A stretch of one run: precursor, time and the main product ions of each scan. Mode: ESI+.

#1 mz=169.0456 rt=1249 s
Mass | intensity
:-: | :-:
70.0661 | 3
104.9641 | 6
106.9476 | 3
113.0196 | 2
118.9797 | 2
122.9425 | 10
127.0351 | 2
136.9587 | 3
136.9899 | 2
137.0194 | 21
155.0299 | 100
169.0457 | 3

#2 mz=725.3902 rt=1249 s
Mass | intensity
:-: | :-:
86.0972 | 100
87.1004 | 4
87.9861 | 3
95.0225 | 3
130.0129 | 4
136.1013 | 3
219.1347 | 6
256.2276 | 24
284.2233 | 6
519.2097 | 4

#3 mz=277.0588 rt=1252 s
Mass | intensity
:-: | :-:
57.0708 | 10
69.9476 | 8
70.0660 | 11
72.0814 | 7
97.9108 | 7
98.9760 | 18
112.0157 | 7
116.9865 | 8
230.7937 | 8
235.1699 | 90
277.0590 | 100

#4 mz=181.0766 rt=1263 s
Mass | intensity
:-: | :-:
98.9760 | 100
102.9688 | 2
116.9865 | 66
131.0020 | 4
134.9591 | 7
134.9969 | 28
149.0126 | 5
152.9695 | 3
153.0074 | 2
181.0776 | 3

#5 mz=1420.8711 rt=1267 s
Mass | intensity
:-: | :-:
101.0717 | 9
133.0612 | 10
197.1292 | 2
198.0884 | 5
199.1813 | 3
214.1557 | 5
226.0829 | 4
229.1193 | 4
242.1507 | 6
244.0935 | 38
264.2329 | 9
282.2435 | 84
292.2279 | 6
296.1981 | 4
310.2384 | 100
311.1719 | 12
312.1556 | 11
329.1826 | 4
357.1773 | 11
424.2559 | 4
425.2658 | 17
442.2932 | 12
553.3244 | 37
638.4141 | 6
642.3839 | 6
648.3988 | 2
649.3823 | 5
666.4088 | 75
755.4654 | 8
779.4930 | 34
907.5513 | 5
976.5740 | 15
1089.6543 | 7

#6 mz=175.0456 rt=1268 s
Mass | intensity
:-: | :-:
70.0661 | 2
90.9484 | 4
98.9761 | 6
101.0090 | 22
114.9551 | 4
116.9865 | 5
119.0195 | 100
124.9393 | 7
128.9642 | 3
132.9587 | 58
133.0350 | 5
137.0300 | 27
142.9496 | 3
146.9747 | 10
150.9693 | 63
156.9656 | 3
160.9905 | 3
161.0107 | 6
161.0300 | 18
161.0405 | 4
168.9798 | 2

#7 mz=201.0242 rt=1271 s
Mass | intensity
:-: | :-:
130.9823 | 10
144.9979 | 100
158.9635 | 2
168.9981 | 21
172.9529 | 3
187.0086 | 89

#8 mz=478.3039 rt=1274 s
Mass | intensity
:-: | :-:
53.0181 | 3
54.0309 | 3
70.0660 | 100
86.0449 | 3
109.0766 | 29
125.1079 | 4
165.9767 | 4
167.1543 | 5
195.1493 | 4
222.1605 | 15
229.1553 | 56
241.1553 | 4
241.1939 | 3
250.1557 | 6
394.4806 | 4
461.9651 | 5

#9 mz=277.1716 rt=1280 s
Mass | intensity
:-: | :-:
70.0660 | 39
84.9794 | 7
94.0030 | 7
171.8684 | 7
235.1696 | 100
242.7594 | 7
254.1186 | 7

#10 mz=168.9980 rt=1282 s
Mass | intensity
:-: | :-:
70.0660 | 38
98.9759 | 7
100.9720 | 6
100.9802 | 3
104.9640 | 7
113.0194 | 4
118.9826 | 3
118.9907 | 3
122.9426 | 4
127.0349 | 4
130.9823 | 5
132.9588 | 8
136.9543 | 10
137.0192 | 27
141.1026 | 8
144.9978 | 25
150.9691 | 7
154.9649 | 9
155.0299 | 100

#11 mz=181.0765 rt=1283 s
Mass | intensity
:-: | :-:
98.9760 | 100
102.9688 | 3
116.9865 | 56
120.9793 | 2
131.0020 | 3
134.9969 | 22
149.0125 | 4
153.1390 | 3
163.0186 | 7

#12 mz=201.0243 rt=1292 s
Mass | intensity
:-: | :-:
116.9666 | 2
126.9871 | 3
130.9822 | 9
144.9978 | 99
168.9979 | 21
183.0136 | 2
187.0085 | 100

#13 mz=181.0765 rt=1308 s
Mass | intensity
:-: | :-:
56.9657 | 2
70.0660 | 3
98.9760 | 100
102.9689 | 11
116.9865 | 57
120.9793 | 6
121.0170 | 3
125.0715 | 5
131.0020 | 3
134.9969 | 21
136.9545 | 3
138.9898 | 3
149.0127 | 6
153.1024 | 2
153.1392 | 4
163.0186 | 22
163.0606 | 2
167.0562 | 2

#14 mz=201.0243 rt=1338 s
Mass | intensity
:-: | :-:
130.9823 | 8
144.9980 | 99
158.9774 | 4
164.9531 | 6
168.9980 | 24
187.0087 | 100

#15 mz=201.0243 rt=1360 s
Mass | intensity
:-: | :-:
86.0972 | 3
130.9823 | 12
144.9979 | 100
158.9773 | 2
164.9530 | 4
168.9980 | 23
187.0087 | 89

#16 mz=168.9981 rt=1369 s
Mass | intensity
:-: | :-:
70.0660 | 100
71.0499 | 3
72.0453 | 3
81.0705 | 4
93.0290 | 2
95.0864 | 3
96.0815 | 4
98.0607 | 5
98.9760 | 4
100.9720 | 5
109.0653 | 4
109.1019 | 4
113.1078 | 4
116.9864 | 4
123.0810 | 3
130.9824 | 15
132.9587 | 31
136.9546 | 5
137.0191 | 23
138.9698 | 3
141.1029 | 17
144.9979 | 60
150.9693 | 26
154.9650 | 3
155.0299 | 66

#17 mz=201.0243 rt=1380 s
Mass | intensity
:-: | :-:
86.0972 | 3
130.9824 | 11
144.9979 | 100
158.9635 | 3
158.9773 | 4
160.9739 | 3
164.9533 | 4
168.9980 | 19
187.0086 | 92

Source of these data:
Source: Pseudomonas fluorescens
MS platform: Q Exactive
Preparation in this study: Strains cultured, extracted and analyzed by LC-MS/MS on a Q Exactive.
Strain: PgKB31
Study: Tiny Earth JGI strains Batch 1
Tags: Tiny Earth, JGI, Antibiotic Discovery
